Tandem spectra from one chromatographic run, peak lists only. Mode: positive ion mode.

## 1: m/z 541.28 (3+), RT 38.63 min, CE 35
<peaks>
  <peak m_z="736.98" int="999"/>
  <peak m_z="736.38" int="187"/>
  <peak m_z="491.50" int="127"/>
  <peak m_z="509.96" int="81"/>
  <peak m_z="525.88" int="58"/>
  <peak m_z="680.21" int="55"/>
  <peak m_z="498.11" int="49"/>
</peaks>

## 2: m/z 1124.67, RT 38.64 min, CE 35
<peaks>
  <peak m_z="1065.65" int="999"/>
  <peak m_z="1066.66" int="905"/>
  <peak m_z="1106.68" int="247"/>
  <peak m_z="1105.65" int="233"/>
  <peak m_z="994.64" int="79"/>
  <peak m_z="995.66" int="55"/>
  <peak m_z="1095.63" int="44"/>
  <peak m_z="1038.67" int="36"/>
  <peak m_z="1037.62" int="33"/>
  <peak m_z="1096.71" int="33"/>
</peaks>

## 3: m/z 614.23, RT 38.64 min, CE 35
<peaks>
  <peak m_z="596.56" int="999"/>
  <peak m_z="399.34" int="344"/>
  <peak m_z="539.16" int="323"/>
  <peak m_z="591.31" int="294"/>
  <peak m_z="400.35" int="262"/>
  <peak m_z="451.36" int="257"/>
  <peak m_z="452.27" int="253"/>
  <peak m_z="566.57" int="231"/>
  <peak m_z="595.40" int="228"/>
  <peak m_z="525.56" int="210"/>
</peaks>

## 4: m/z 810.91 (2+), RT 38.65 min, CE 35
<peaks>
  <peak m_z="736.30" int="999"/>
  <peak m_z="736.99" int="966"/>
  <peak m_z="679.81" int="576"/>
  <peak m_z="680.47" int="500"/>
  <peak m_z="1164.53" int="311"/>
  <peak m_z="787.84" int="239"/>
  <peak m_z="1165.57" int="188"/>
  <peak m_z="788.61" int="188"/>
  <peak m_z="1065.50" int="184"/>
  <peak m_z="665.87" int="174"/>
</peaks>

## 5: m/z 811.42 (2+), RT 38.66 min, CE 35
<peaks>
  <peak m_z="737.15" int="999"/>
  <peak m_z="680.60" int="454"/>
  <peak m_z="736.49" int="449"/>
  <peak m_z="788.40" int="243"/>
  <peak m_z="679.94" int="195"/>
  <peak m_z="1165.52" int="175"/>
  <peak m_z="666.23" int="146"/>
  <peak m_z="722.78" int="127"/>
  <peak m_z="793.68" int="107"/>
  <peak m_z="1164.46" int="99"/>
</peaks>

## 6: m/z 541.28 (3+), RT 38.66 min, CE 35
<peaks>
  <peak m_z="736.75" int="999"/>
  <peak m_z="491.52" int="137"/>
  <peak m_z="509.85" int="121"/>
  <peak m_z="737.42" int="78"/>
  <peak m_z="525.81" int="77"/>
  <peak m_z="497.98" int="44"/>
  <peak m_z="680.44" int="43"/>
  <peak m_z="583.09" int="26"/>
</peaks>

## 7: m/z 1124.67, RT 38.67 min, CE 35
<peaks>
  <peak m_z="1066.65" int="999"/>
  <peak m_z="1065.63" int="523"/>
  <peak m_z="1106.66" int="244"/>
  <peak m_z="1105.62" int="91"/>
  <peak m_z="995.68" int="71"/>
  <peak m_z="994.62" int="44"/>
  <peak m_z="1096.67" int="35"/>
  <peak m_z="1038.61" int="28"/>
  <peak m_z="1095.72" int="23"/>
</peaks>

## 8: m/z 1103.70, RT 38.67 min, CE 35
<peaks>
  <peak m_z="666.33" int="999"/>
  <peak m_z="667.44" int="563"/>
  <peak m_z="1085.74" int="431"/>
  <peak m_z="665.25" int="320"/>
  <peak m_z="1045.39" int="262"/>
  <peak m_z="648.27" int="249"/>
  <peak m_z="649.38" int="200"/>
  <peak m_z="486.30" int="190"/>
  <peak m_z="647.31" int="120"/>
  <peak m_z="485.19" int="119"/>
</peaks>

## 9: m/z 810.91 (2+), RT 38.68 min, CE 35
<peaks>
  <peak m_z="736.38" int="999"/>
  <peak m_z="737.13" int="865"/>
  <peak m_z="679.84" int="509"/>
  <peak m_z="680.49" int="480"/>
  <peak m_z="788.14" int="327"/>
  <peak m_z="1164.54" int="292"/>
  <peak m_z="722.68" int="262"/>
  <peak m_z="665.86" int="163"/>
  <peak m_z="793.29" int="148"/>
  <peak m_z="1165.59" int="145"/>
</peaks>

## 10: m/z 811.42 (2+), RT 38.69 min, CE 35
<peaks>
  <peak m_z="737.04" int="999"/>
  <peak m_z="680.22" int="572"/>
  <peak m_z="736.32" int="426"/>
  <peak m_z="788.58" int="231"/>
  <peak m_z="1165.60" int="142"/>
  <peak m_z="722.72" int="139"/>
  <peak m_z="666.10" int="129"/>
  <peak m_z="1164.58" int="107"/>
  <peak m_z="801.88" int="104"/>
  <peak m_z="681.04" int="86"/>
</peaks>

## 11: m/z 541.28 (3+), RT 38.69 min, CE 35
<peaks>
  <peak m_z="736.79" int="999"/>
  <peak m_z="491.53" int="130"/>
  <peak m_z="509.91" int="98"/>
  <peak m_z="737.49" int="51"/>
  <peak m_z="680.33" int="45"/>
  <peak m_z="498.09" int="33"/>
  <peak m_z="525.31" int="26"/>
  <peak m_z="525.99" int="23"/>
</peaks>

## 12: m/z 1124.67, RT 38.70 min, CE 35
<peaks>
  <peak m_z="1066.63" int="999"/>
  <peak m_z="1065.67" int="627"/>
  <peak m_z="1106.70" int="284"/>
  <peak m_z="1105.67" int="146"/>
  <peak m_z="995.63" int="68"/>
  <peak m_z="994.62" int="49"/>
  <peak m_z="1096.76" int="44"/>
  <peak m_z="1038.72" int="33"/>
  <peak m_z="1037.78" int="29"/>
  <peak m_z="863.41" int="22"/>
</peaks>

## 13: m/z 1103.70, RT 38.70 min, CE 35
<peaks>
  <peak m_z="666.31" int="999"/>
  <peak m_z="667.27" int="835"/>
  <peak m_z="665.40" int="555"/>
  <peak m_z="1085.78" int="480"/>
  <peak m_z="1045.51" int="315"/>
  <peak m_z="648.26" int="298"/>
  <peak m_z="893.80" int="221"/>
  <peak m_z="487.33" int="182"/>
  <peak m_z="649.36" int="180"/>
  <peak m_z="485.23" int="179"/>
</peaks>

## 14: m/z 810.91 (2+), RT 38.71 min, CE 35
<peaks>
  <peak m_z="736.58" int="999"/>
  <peak m_z="680.08" int="495"/>
  <peak m_z="1164.51" int="150"/>
  <peak m_z="666.15" int="137"/>
  <peak m_z="787.94" int="109"/>
  <peak m_z="722.66" int="108"/>
  <peak m_z="1165.56" int="95"/>
  <peak m_z="737.46" int="94"/>
  <peak m_z="788.69" int="86"/>
  <peak m_z="1065.43" int="84"/>
</peaks>

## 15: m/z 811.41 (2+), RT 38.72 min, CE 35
<peaks>
  <peak m_z="736.74" int="999"/>
  <peak m_z="680.23" int="460"/>
  <peak m_z="737.52" int="358"/>
  <peak m_z="788.52" int="221"/>
  <peak m_z="1165.54" int="196"/>
  <peak m_z="681.04" int="173"/>
  <peak m_z="666.58" int="132"/>
  <peak m_z="722.80" int="107"/>
  <peak m_z="1164.56" int="105"/>
  <peak m_z="1066.59" int="76"/>
</peaks>

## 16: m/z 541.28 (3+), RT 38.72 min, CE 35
<peaks>
  <peak m_z="736.74" int="999"/>
  <peak m_z="491.52" int="158"/>
  <peak m_z="509.84" int="110"/>
  <peak m_z="525.89" int="77"/>
  <peak m_z="680.37" int="73"/>
  <peak m_z="737.49" int="64"/>
  <peak m_z="498.03" int="50"/>
  <peak m_z="583.05" int="32"/>
  <peak m_z="456.29" int="29"/>
  <peak m_z="482.26" int="21"/>
</peaks>

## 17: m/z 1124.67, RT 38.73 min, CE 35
<peaks>
  <peak m_z="1066.65" int="999"/>
  <peak m_z="1065.71" int="633"/>
  <peak m_z="1106.69" int="242"/>
  <peak m_z="1105.65" int="133"/>
  <peak m_z="995.57" int="71"/>
  <peak m_z="1096.69" int="39"/>
  <peak m_z="994.59" int="36"/>
  <peak m_z="1038.67" int="30"/>
  <peak m_z="1067.67" int="23"/>
</peaks>

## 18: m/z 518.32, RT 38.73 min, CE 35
<peaks>
  <peak m_z="184.08" int="999"/>
  <peak m_z="500.42" int="563"/>
</peaks>

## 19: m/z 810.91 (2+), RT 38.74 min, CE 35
<peaks>
  <peak m_z="736.56" int="999"/>
  <peak m_z="680.08" int="491"/>
  <peak m_z="1164.53" int="218"/>
  <peak m_z="666.06" int="146"/>
  <peak m_z="737.49" int="143"/>
  <peak m_z="788.08" int="133"/>
  <peak m_z="722.58" int="112"/>
  <peak m_z="1221.56" int="82"/>
  <peak m_z="1165.51" int="79"/>
  <peak m_z="1065.46" int="74"/>
</peaks>

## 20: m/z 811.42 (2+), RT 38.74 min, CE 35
<peaks>
  <peak m_z="737.04" int="999"/>
  <peak m_z="680.26" int="482"/>
  <peak m_z="736.35" int="364"/>
  <peak m_z="788.29" int="175"/>
  <peak m_z="681.00" int="164"/>
  <peak m_z="1165.58" int="160"/>
  <peak m_z="666.19" int="138"/>
  <peak m_z="722.77" int="117"/>
  <peak m_z="1164.56" int="113"/>
  <peak m_z="793.73" int="99"/>
</peaks>

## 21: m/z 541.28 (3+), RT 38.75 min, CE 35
<peaks>
  <peak m_z="736.89" int="999"/>
  <peak m_z="491.57" int="139"/>
  <peak m_z="509.85" int="67"/>
  <peak m_z="526.05" int="55"/>
  <peak m_z="680.19" int="45"/>
  <peak m_z="498.14" int="26"/>
  <peak m_z="482.26" int="21"/>
</peaks>

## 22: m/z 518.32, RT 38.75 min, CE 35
<peaks>
  <peak m_z="184.13" int="999"/>
  <peak m_z="500.37" int="520"/>
</peaks>

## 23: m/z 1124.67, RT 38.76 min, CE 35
<peaks>
  <peak m_z="1066.70" int="999"/>
  <peak m_z="1065.78" int="719"/>
  <peak m_z="1106.72" int="280"/>
  <peak m_z="1105.72" int="106"/>
  <peak m_z="995.73" int="73"/>
  <peak m_z="1096.78" int="43"/>
  <peak m_z="994.66" int="42"/>
  <peak m_z="1038.66" int="37"/>
  <peak m_z="1037.84" int="27"/>
  <peak m_z="1095.81" int="21"/>
</peaks>

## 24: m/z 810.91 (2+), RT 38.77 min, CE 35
<peaks>
  <peak m_z="736.59" int="999"/>
  <peak m_z="679.81" int="303"/>
  <peak m_z="680.46" int="281"/>
  <peak m_z="1164.54" int="182"/>
  <peak m_z="788.05" int="174"/>
  <peak m_z="722.76" int="165"/>
  <peak m_z="737.44" int="121"/>
  <peak m_z="1065.42" int="94"/>
  <peak m_z="1221.59" int="90"/>
  <peak m_z="793.22" int="84"/>
</peaks>

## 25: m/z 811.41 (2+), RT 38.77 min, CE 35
<peaks>
  <peak m_z="736.69" int="999"/>
  <peak m_z="680.14" int="400"/>
  <peak m_z="737.54" int="252"/>
  <peak m_z="788.28" int="146"/>
  <peak m_z="1165.56" int="126"/>
  <peak m_z="722.93" int="122"/>
  <peak m_z="681.00" int="109"/>
  <peak m_z="1164.58" int="103"/>
  <peak m_z="666.51" int="92"/>
  <peak m_z="789.12" int="80"/>
</peaks>

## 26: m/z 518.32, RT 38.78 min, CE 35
<peaks>
  <peak m_z="184.06" int="999"/>
  <peak m_z="500.41" int="517"/>
</peaks>

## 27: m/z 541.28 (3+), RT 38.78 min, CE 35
<peaks>
  <peak m_z="736.85" int="999"/>
  <peak m_z="491.62" int="148"/>
  <peak m_z="509.88" int="104"/>
  <peak m_z="737.51" int="96"/>
  <peak m_z="525.88" int="48"/>
  <peak m_z="680.24" int="37"/>
  <peak m_z="498.15" int="32"/>
  <peak m_z="582.92" int="23"/>
</peaks>

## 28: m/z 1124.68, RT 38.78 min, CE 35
<peaks>
  <peak m_z="1066.65" int="999"/>
  <peak m_z="1065.67" int="652"/>
  <peak m_z="1106.68" int="258"/>
  <peak m_z="1105.69" int="154"/>
  <peak m_z="995.66" int="69"/>
  <peak m_z="994.63" int="56"/>
  <peak m_z="1096.67" int="40"/>
  <peak m_z="1038.81" int="33"/>
  <peak m_z="1037.65" int="25"/>
  <peak m_z="1095.64" int="22"/>
</peaks>

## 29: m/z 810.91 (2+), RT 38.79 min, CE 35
<peaks>
  <peak m_z="736.60" int="999"/>
  <peak m_z="680.10" int="469"/>
  <peak m_z="1164.57" int="183"/>
  <peak m_z="788.12" int="150"/>
  <peak m_z="722.65" int="116"/>
  <peak m_z="1165.54" int="110"/>
  <peak m_z="737.45" int="100"/>
  <peak m_z="793.65" int="81"/>
  <peak m_z="1065.57" int="79"/>
  <peak m_z="665.81" int="77"/>
</peaks>

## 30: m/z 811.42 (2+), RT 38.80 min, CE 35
<peaks>
  <peak m_z="736.78" int="999"/>
  <peak m_z="680.56" int="528"/>
  <peak m_z="737.54" int="260"/>
  <peak m_z="679.88" int="200"/>
  <peak m_z="1165.56" int="178"/>
  <peak m_z="788.27" int="151"/>
  <peak m_z="666.13" int="123"/>
  <peak m_z="722.88" int="115"/>
  <peak m_z="1164.53" int="109"/>
  <peak m_z="793.71" int="104"/>
</peaks>

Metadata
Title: Comparison of leaf metabolites among spinach varieties 2
